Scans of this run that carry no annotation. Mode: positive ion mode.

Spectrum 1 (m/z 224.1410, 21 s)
strong (>30%): 165.0552
medium (5-30%): 93.0704 121.0657 166.0583 79.0556 168.9500 97.9686 119.0491
weak (<5%): 101.9483 166.9628 94.0749 167.9083 58.0655 182.9593 138.9718 141.9572 169.9079 140.9551

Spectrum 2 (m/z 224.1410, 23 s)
strong (>30%): 182.9030 165.0553 93.0698
medium (5-30%): 121.0664 182.9625 138.9117 166.9558 101.9495 166.0579 142.9515 154.9065 184.9632
weak (<5%): 79.0534 119.0495 181.9039 186.9378 140.9621 144.9369

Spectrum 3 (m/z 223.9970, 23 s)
strong (>30%): 182.9033 165.0550
medium (5-30%): 121.0651 138.9132 93.0708 101.9499 181.9052 166.9586 79.0552 182.9647
weak (<5%): 142.9500 154.9076 166.0518 166.0656 60.0811 205.9118 181.8941 58.0655

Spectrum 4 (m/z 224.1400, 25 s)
strong (>30%): 165.0552 121.0650
medium (5-30%): 93.0712 79.0542 166.0579 119.0511 90.9767 182.9007 206.1009
weak (<5%): 122.0727 188.0945 58.0640 94.0748

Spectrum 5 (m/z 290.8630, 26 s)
strong (>30%): 251.0392 122.9237 139.0406 211.0698 169.0085 249.0442 259.0967 200.0437 208.9677
medium (5-30%): 203.0426 146.9883 147.0431 241.0766 187.0167 197.0014 233.0240 194.0491 192.0498

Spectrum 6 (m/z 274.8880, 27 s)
strong (>30%): 234.9902 260.0767 211.0707 212.0548 197.9603 134.0444 194.0444 169.9667 259.0918 97.0281 146.0459
medium (5-30%): 113.0712 127.0380 180.9812 116.0350 143.9497 143.0583 170.9744

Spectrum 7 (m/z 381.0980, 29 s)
strong (>30%): 219.0265 201.0166
medium (5-30%): 203.0116 111.0464

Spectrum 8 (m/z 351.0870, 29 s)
strong (>30%): 269.1149 317.1375 127.0405 245.0521 145.0481 85.0281 188.0894 99.0087 163.0417 183.0491
medium (5-30%): 99.0495 109.0263 174.0683 208.0686 238.0739 299.1268 275.0722 165.0413

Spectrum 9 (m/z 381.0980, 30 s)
strong (>30%): 306.9829 219.0274 216.9864 244.9773
medium (5-30%): 337.1618 260.9780 201.0122 288.9655 175.1088 220.9810 191.0077 201.0251 140.9868 200.9810 139.0409 218.9984 228.0592 166.9673

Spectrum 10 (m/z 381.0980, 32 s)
strong (>30%): 219.0260 306.9822 305.0176 201.0165 235.0229 244.9784 307.0105 313.0353
medium (5-30%): 244.9985 216.9883 134.9789 202.0193 288.9711 260.9757 221.0255 148.9969 229.0019 306.0190

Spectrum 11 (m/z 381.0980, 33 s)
strong (>30%): 306.9790 307.0073 235.0189 259.0127 219.0255 244.9791 201.0169
medium (5-30%): 305.0211 260.9746 200.9902 216.9796 220.9765 288.9740 219.0007 313.0377 265.0528 228.9720 260.0182

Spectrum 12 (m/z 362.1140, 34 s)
strong (>30%): 203.0528 185.0428 191.0389
medium (5-30%): 200.0441 182.0345 281.0708 261.0279 272.0646 204.0577 127.0378 85.0289
weak (<5%): 145.0495 321.0489 279.0396 186.0479 219.0175 291.0386 146.0237

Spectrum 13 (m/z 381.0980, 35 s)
strong (>30%): 306.9802 244.9814 235.0231 307.0094 200.9924
medium (5-30%): 219.0257 219.0123 201.0234 216.9829 247.0392 288.9693 259.0132 260.9767 265.0511 134.9789 182.9636 187.0193 157.0092

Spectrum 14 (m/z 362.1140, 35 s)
strong (>30%): 203.0535 185.0424 191.0399
medium (5-30%): 200.0448 281.0717 182.0337 261.0276 272.0659 279.0384 127.0397 85.0294
weak (<5%): 204.0570 145.0502 321.0525 219.0176 161.0313 249.0268 97.0287

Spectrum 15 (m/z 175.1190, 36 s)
strong (>30%): 107.0015 116.0064 158.0815 97.9952
medium (5-30%): 84.0452 137.0043 129.1042 86.0037 130.0504 77.0000 107.9979 159.0870 134.9551 117.0043
weak (<5%): 98.9947 118.0868 134.9790 67.9938

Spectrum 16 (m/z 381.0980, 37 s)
strong (>30%): 306.9810 244.9795 307.0080 235.0241 247.0349 260.9789 219.0278 191.0410 252.8259 134.9783 288.9680
medium (5-30%): 218.9640 265.0512 200.9910 187.0193 307.0592 228.9684 229.0345

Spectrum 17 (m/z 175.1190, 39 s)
strong (>30%): 107.0010 116.0067 97.9944 158.0815
medium (5-30%): 137.0011 86.0034 107.9978 129.1017 134.9569 76.9982 98.9938 84.0441 108.9953 79.0201
weak (<5%): 117.0041 99.9874 118.0872 67.9918

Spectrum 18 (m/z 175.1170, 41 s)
strong (>30%): 107.0007 116.0064 97.9953 158.0820
medium (5-30%): 137.0020 86.0049 134.9564 84.0445 76.9976 107.9967 129.1028 98.9928 117.0027
weak (<5%): 146.0071 67.9932 108.9939 79.0201 137.9999

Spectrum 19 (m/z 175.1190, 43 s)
strong (>30%): 158.0819 84.0449
medium (5-30%): 129.1031 130.0508 159.0853
weak (<5%): 130.0872 158.1181 85.0474 130.1060

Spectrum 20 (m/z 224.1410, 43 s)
strong (>30%): 165.0557 93.0707
medium (5-30%): 121.0650 166.0582 79.0549
weak (<5%): 119.0508 148.9556 96.0444 58.0645 193.0610 60.0812 145.0179 91.0555 122.0673 122.0235 140.0363 165.0157 94.0743

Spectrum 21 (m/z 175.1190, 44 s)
strong (>30%): 158.0818 84.0446
medium (5-30%): 129.1029 130.0500 159.0855 107.0005 116.0066 97.9947
weak (<5%): 130.0862 91.0546 131.0518 147.0454 119.0483 137.0006 85.0279

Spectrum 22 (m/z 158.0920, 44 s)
strong (>30%): 107.0001 116.0059 97.9946 130.0872
medium (5-30%): 85.0288 86.0039 76.9982 107.9990 130.0496 117.0042 67.9932 112.0765 79.0216 98.9942 84.0440 111.0919 137.0022 72.0450

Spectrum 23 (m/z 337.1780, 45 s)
strong (>30%): 301.1389 253.1189 158.0826 208.0616 150.9513
medium (5-30%): 256.0817 238.0703 283.1269 319.1522 254.1218 232.9551 179.9630 164.9665 302.1425 194.0801 114.0929 111.0455 175.1066

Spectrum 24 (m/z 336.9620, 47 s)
strong (>30%): 179.9644 158.0816 301.1376
medium (5-30%): 253.1165 150.9522 257.9770 256.0807 208.0612 238.0681 181.9614 258.9733 101.9503 239.0773 301.1523 302.1439 158.9505 218.9671 232.9600

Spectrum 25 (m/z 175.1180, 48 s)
strong (>30%): 107.0007 116.0064 158.0817 97.9937
medium (5-30%): 137.0025 84.0442 134.9546 86.0043 129.1026 107.9983 130.0507 79.0228 99.9925 117.0042 137.9998 76.9973 130.0829
weak (<5%): 158.9600

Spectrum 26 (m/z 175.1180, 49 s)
strong (>30%): 107.0006 116.0058 97.9947 158.0808
medium (5-30%): 134.9569 137.0025 76.9981 84.0443 86.0026 130.0500 108.0016 79.0203 117.0047 116.9734 130.0886 146.0102 149.0249 147.0433

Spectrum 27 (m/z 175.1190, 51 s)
strong (>30%): 107.0003 116.0061 97.9947 158.0816
medium (5-30%): 137.0033 134.9587 86.0038 84.0446 107.9982 76.9973 98.9932 130.0517 117.0037 146.0055 108.9951 158.9610 96.9594 99.9877

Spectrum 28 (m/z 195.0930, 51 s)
strong (>30%): 138.0669
medium (5-30%): 133.9487 134.9568 118.9248 113.9653 151.0407 110.0715 139.0699 135.0476 165.0532 177.0556
weak (<5%): 106.9992 115.9385 178.9482 156.9615 132.9596 114.9489 116.0062

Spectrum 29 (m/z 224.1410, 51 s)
strong (>30%): 165.0555 93.0700
medium (5-30%): 121.0643 166.0576 133.9503 150.9486 148.9578 97.9701 79.0545 146.9969 153.9115
weak (<5%): 119.0498 101.9506 122.0693 94.0745 60.0814 58.0657 142.9479

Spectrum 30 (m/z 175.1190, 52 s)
strong (>30%): 107.0003 116.0056 97.9945 158.0819 134.9563
medium (5-30%): 137.0013 84.0442 108.0016 76.9988 129.1039 96.9593 79.0205 86.0040 130.0535 117.0075 98.9922 137.9981 108.9937

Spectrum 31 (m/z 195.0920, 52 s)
strong (>30%): 138.0660 133.9485
medium (5-30%): 118.9246 134.9568 113.9648 165.0553 136.9312 135.0447 139.0700 115.9384 177.0551
weak (<5%): 113.9388 110.0713 79.0204 72.9362 114.9488 137.0036 151.0447

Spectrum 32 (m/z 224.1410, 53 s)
strong (>30%): 165.0552
medium (5-30%): 121.0644 93.0705 166.0599 148.9572 141.9597 79.0533 97.9684 153.9106
weak (<5%): 150.9516 60.0794 133.9482 142.9520 101.9483 146.9948 119.0489 136.9339 134.9590

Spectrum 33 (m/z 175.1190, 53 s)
strong (>30%): 107.0002 116.0053 97.9952 158.0823
medium (5-30%): 134.9560 137.0029 86.0041 117.0021 107.9995 84.0434 79.0209 129.1036 96.9614 147.0448 99.9903 77.0004
weak (<5%): 158.9550 107.9921

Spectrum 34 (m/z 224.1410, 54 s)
strong (>30%): 165.0550 93.0700 121.0651
medium (5-30%): 79.0552 166.0585 146.9961 148.9551 97.9688 150.9499 94.0746
weak (<5%): 58.0654 182.9635 101.9493 119.0485 153.9134 133.9491 165.0112 91.0523

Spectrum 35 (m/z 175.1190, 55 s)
strong (>30%): 116.0057 107.0009 97.9945 158.0825
medium (5-30%): 137.0021 134.9556 76.9981 86.0040 96.9613 67.9904 84.0446 158.9597 117.0053 119.0508 133.9292 130.0883 118.0854
weak (<5%): 109.0004

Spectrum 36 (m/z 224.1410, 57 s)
strong (>30%): 165.0547
medium (5-30%): 93.0714 121.0655 79.0536 119.0497 166.0582 150.9519 97.9703
weak (<5%): 101.9489 133.9521 146.9976 148.9577 183.9575 58.0647 94.0748 142.9520 60.0803 98.9677

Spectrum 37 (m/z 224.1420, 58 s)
strong (>30%): 165.0556 121.0653 93.0701
medium (5-30%): 79.0544 166.0585 148.9545 79.0272 146.9946 101.9517
weak (<5%): 165.9148 97.9689 136.9372 60.0825 186.9478 141.9608 96.9677 167.9130 94.0733

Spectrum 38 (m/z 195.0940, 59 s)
strong (>30%): 138.0671 133.9480
medium (5-30%): 118.9250 134.9551 113.9642 110.0727 136.9333 135.0432 139.0689 115.9390
weak (<5%): 178.9477 72.9358 151.0027 100.9134 113.9384 135.9446 114.9468 106.9996

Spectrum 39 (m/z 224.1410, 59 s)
strong (>30%): 165.0549 93.0707 121.0646
medium (5-30%): 166.0561 79.0557 101.9502 97.9680 148.9581
weak (<5%): 141.9589 133.9494 153.9138 167.0694 60.0832 146.9943 101.9235 94.0741 150.9518 144.9224

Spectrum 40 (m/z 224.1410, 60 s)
strong (>30%): 165.0554 121.0661
medium (5-30%): 93.0710 166.0588 79.0527 101.9493
weak (<5%): 146.9973 119.0471 148.9575 94.0752 150.9527 122.0679 97.9696 133.9480 145.0190 142.9771 167.0598 177.0519

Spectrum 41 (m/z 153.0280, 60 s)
strong (>30%): 113.9646 72.9373
medium (5-30%): 125.0231 79.0190 116.0066 106.9989
weak (<5%): 139.0020 114.9626 107.0170 111.9688 70.9585 150.9513 70.9337 114.9747 70.9416 111.9837 71.9525

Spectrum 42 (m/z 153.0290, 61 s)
strong (>30%): 113.9645 72.9371
medium (5-30%): 125.0236 116.0058 107.0003 79.0207 115.9658
weak (<5%): 111.9681 125.0322 97.9940 71.9523 138.9993 114.9630 70.9581 112.9750 111.9836

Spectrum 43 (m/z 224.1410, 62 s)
strong (>30%): 165.0553 121.0659 93.0700
medium (5-30%): 166.0586 79.0554 97.9708 101.9508 119.0505 177.0574
weak (<5%): 58.0659 148.9572 141.9608 150.9483 133.9497 146.9984 137.9646 122.0683 141.9304

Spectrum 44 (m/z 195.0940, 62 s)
strong (>30%): 138.0668 133.9496
medium (5-30%): 118.9248 134.9561 113.9633 135.0441 136.9330 110.0713 139.0696
weak (<5%): 115.9381 72.9361 114.9498 113.9399 154.9698 136.9536 105.9164 150.9508

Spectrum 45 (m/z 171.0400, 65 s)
strong (>30%): 130.9670 112.9571 89.9401 153.0186 96.9611 128.9512 109.0285 127.0399
medium (5-30%): 107.0128 125.0233 113.9634 71.9300 97.9629 154.0230 158.0829 81.0346 129.9421 128.9728

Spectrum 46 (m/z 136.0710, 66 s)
strong (>30%): 98.9603 107.0005 116.0057
medium (5-30%): 98.9858 96.9630 86.0028 117.0054 76.9986 114.9930 98.9965 121.0387 79.0217 97.9948 56.9637 91.0492 120.9760 118.0069 110.0740

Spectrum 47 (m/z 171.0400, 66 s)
strong (>30%): 112.9560 130.9671 89.9409 96.9611 128.9517 153.0183
medium (5-30%): 109.0285 127.0395 125.0251 158.0802 107.0135 129.9534 71.9299 97.9631 131.9294 72.9369
weak (<5%): 131.9689 81.0331

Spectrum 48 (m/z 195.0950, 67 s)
strong (>30%): 138.0668 133.9487 118.9244
medium (5-30%): 113.9652 134.9565 135.0461 136.9328 115.9408 110.0716 72.9369 139.0712
weak (<5%): 105.9185 113.9393 132.9586 61.0100 116.0066 178.9458 79.0208

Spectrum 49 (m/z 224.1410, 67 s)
strong (>30%): 165.0555 121.0667
medium (5-30%): 93.0705 166.0583 79.0551 97.9700 148.9565
weak (<5%): 91.0546 101.9504 101.9244 94.0750 141.9604 119.0490 133.9493 150.9510 141.9336 122.0694 167.0681

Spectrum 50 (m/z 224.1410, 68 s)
strong (>30%): 165.0554
medium (5-30%): 93.0699 121.0649 178.0717 166.0576 79.0559 101.9502 119.0491
weak (<5%): 133.9493 167.0704 122.0684 178.0808 141.9603 137.9659 58.0663 97.9699 91.0547 167.9129

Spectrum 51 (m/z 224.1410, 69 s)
strong (>30%): 165.0561 93.0697
medium (5-30%): 121.0650 178.0744 166.0600 101.9501 79.0550 119.0499 167.0675
weak (<5%): 97.9703 138.9717 141.9584 142.9794 150.9522 137.9597 94.0729 60.0808 154.0909

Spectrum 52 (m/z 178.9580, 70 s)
strong (>30%): 97.9686 139.0012 141.9584 134.9561
medium (5-30%): 120.9893 116.0067 107.0010 97.9955 100.9322 140.9945 84.9600 95.9745 139.9873 98.9623 151.0420 86.0016 113.9651 100.9559

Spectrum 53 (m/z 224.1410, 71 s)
strong (>30%): 165.0552 93.0701 121.0663
medium (5-30%): 97.9703 166.0586 167.0700
weak (<5%): 119.0487 79.0533 142.9495 138.9703 150.9545 140.9627 161.9414 58.0680 101.9447 213.0559 101.9535 178.9480

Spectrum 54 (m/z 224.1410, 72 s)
strong (>30%): 165.0554 93.0702 121.0671
medium (5-30%): 166.0597 97.9688 101.9495 79.0552 119.0479
weak (<5%): 133.9464 146.9973 141.9510 138.9731 147.0403 166.0348 58.0658 137.9659 91.0509 167.0607

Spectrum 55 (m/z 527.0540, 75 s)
strong (>30%): 365.9878 386.9656 290.9785 321.9980 418.9904 495.0070 452.0244 258.9538 366.9932 289.9716 356.9894 303.9879
medium (5-30%): 291.9866 451.0148 334.9691 229.9875 462.9791 453.0250

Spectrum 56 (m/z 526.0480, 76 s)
strong (>30%): 365.9883 321.9982 452.0250 386.9645 290.9794 418.9909 356.9898 495.0071 303.9871 289.9721 258.9535
medium (5-30%): 366.9923 291.9868 451.0171 229.9871 334.9688 390.0244 462.9808

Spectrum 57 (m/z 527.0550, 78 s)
strong (>30%): 365.9875 386.9640 418.9917 321.9973 290.9789 495.0068 258.9542 452.0247 366.9937 289.9712 451.0133
medium (5-30%): 303.9871 291.9850 356.9908 229.9861 462.9821 342.9774 357.9920

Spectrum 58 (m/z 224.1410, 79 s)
strong (>30%): 165.0549 93.0703
medium (5-30%): 121.0642 166.0563 97.9706 101.9507 119.0520 122.0643 79.0555 167.0723
weak (<5%): 137.9658 148.9551 182.9606 164.9849 141.9575 133.9534 207.0305 150.9527

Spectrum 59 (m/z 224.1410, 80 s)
strong (>30%): 165.0554 93.0700 121.0654
medium (5-30%): 166.0589 119.0507 141.9572 79.0543 97.9689 101.9514
weak (<5%): 122.0691 138.9716 58.0653 94.0752 91.0529 60.0803 182.9608 143.9636 142.9537

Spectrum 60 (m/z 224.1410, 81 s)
strong (>30%): 165.0549
medium (5-30%): 121.0650 93.0702 97.9700 79.0538 166.0573 101.9489 141.9580
weak (<5%): 148.9579 182.9617 91.0573 137.9653 119.0485 138.9709 146.9951 141.9305 134.9568

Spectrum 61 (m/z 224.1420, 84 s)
strong (>30%): 165.0551 121.0658
medium (5-30%): 93.0708 97.9682 101.9497 166.0544 79.0551 119.0494 141.9601
weak (<5%): 58.0643 141.9340 182.9647 113.9665 133.9526 94.0718 142.9750 183.9601 167.9131

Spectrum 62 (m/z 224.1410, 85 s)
strong (>30%): 165.0551
medium (5-30%): 121.0645 93.0710 97.9698 141.9588 101.9501 166.0602 179.0333 79.0545
weak (<5%): 182.9621 91.0554 60.0807 141.9369 150.9514 58.0642 165.9133 72.0435 94.0720

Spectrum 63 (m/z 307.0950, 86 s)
strong (>30%): 139.0397 230.9166
medium (5-30%): 249.8734 168.9187 144.0501 163.0401 214.9474 212.9077 153.0175 184.9113 140.0425 151.0370 231.9173 169.0504 217.0546 200.9134 181.0541 180.9616

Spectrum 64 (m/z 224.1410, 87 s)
strong (>30%): 165.0558
medium (5-30%): 93.0706 121.0658 101.9507 166.0597 97.9684 79.0541
weak (<5%): 151.0407 119.0515 141.9512 141.9633 137.9659 133.9493 58.0650 142.9786 182.9609 194.0812 148.9573

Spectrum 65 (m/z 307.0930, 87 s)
strong (>30%): 139.0400 230.9125
medium (5-30%): 140.0413 153.0190 181.0516 232.9031 168.9165 212.9010 195.0656 163.0384 249.8788 250.9843 214.9444
weak (<5%): 249.8648 223.0663 141.0436 169.0187 208.9846

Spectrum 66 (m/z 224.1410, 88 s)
strong (>30%): 165.0551 121.0647 93.0701
medium (5-30%): 97.9691 79.0541 166.0589 101.9500 141.9578 110.9777 58.0655
weak (<5%): 119.0504 137.9673 165.9140 122.0677 182.9666 79.0216 60.0800 113.9636

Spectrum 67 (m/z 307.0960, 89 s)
strong (>30%): 139.0405 230.9184
medium (5-30%): 181.0511 230.9018 163.0401 249.8723 140.0417 151.0414 205.9840 251.9922 169.0486 200.9037 212.9088 168.9196
weak (<5%): 195.0626 250.9864 205.0481 228.9230

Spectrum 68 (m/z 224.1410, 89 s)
strong (>30%): 165.0547 93.0703 121.0653
medium (5-30%): 79.0542 97.9690 141.9594 101.9512 58.0653 166.0577
weak (<5%): 146.9975 138.9714 113.9637 142.9788 219.0199 148.9557 119.0493 60.0803 94.0733

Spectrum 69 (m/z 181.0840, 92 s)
strong (>30%): 97.9693 141.9597 163.0617
medium (5-30%): 137.0824 138.0663 163.0400 98.9609 135.0660 110.0723 113.9645 139.0003 135.0426 100.9341 95.9740 108.0570
weak (<5%): 100.9563 170.0798 164.0683

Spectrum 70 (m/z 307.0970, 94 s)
strong (>30%): 139.0396
medium (5-30%): 181.0500 163.0401 140.0432 151.0400
weak (<5%): 169.0509 223.0593 230.9187 195.0658

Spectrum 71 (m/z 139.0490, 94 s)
strong (>30%): 102.0135 98.9616 98.9857 100.9574
medium (5-30%): 111.0454 121.0286 76.9991 80.9452 60.9883 107.0010 96.9622 97.9681 93.0339 116.0063 86.0007 121.9722 68.9995 56.9661

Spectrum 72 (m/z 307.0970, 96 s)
strong (>30%): 139.0399
medium (5-30%): 230.9129 181.0499 163.0403 140.0428 151.0407
weak (<5%): 164.9670 169.0516 209.9655 223.0587 249.8734 134.9570 289.0685

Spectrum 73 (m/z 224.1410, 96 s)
strong (>30%): 165.0558
medium (5-30%): 93.0696 121.0641 166.0570 97.9674 101.9496 79.0538 119.0500 58.0654 141.9573
weak (<5%): 138.9706 122.0671 60.0791 153.9102 205.0125 142.9785 141.9349 91.0560

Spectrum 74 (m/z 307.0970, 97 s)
strong (>30%): 139.0391 230.9166
medium (5-30%): 163.0399 181.0508 168.9175 151.0394 232.9087 249.8749 169.0495 140.0421
weak (<5%): 215.1446 195.0634 184.9134 223.0586 170.9999 214.9484 174.0341 134.0985

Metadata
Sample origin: Camellia sinensis
Sample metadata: material: green tea
Study: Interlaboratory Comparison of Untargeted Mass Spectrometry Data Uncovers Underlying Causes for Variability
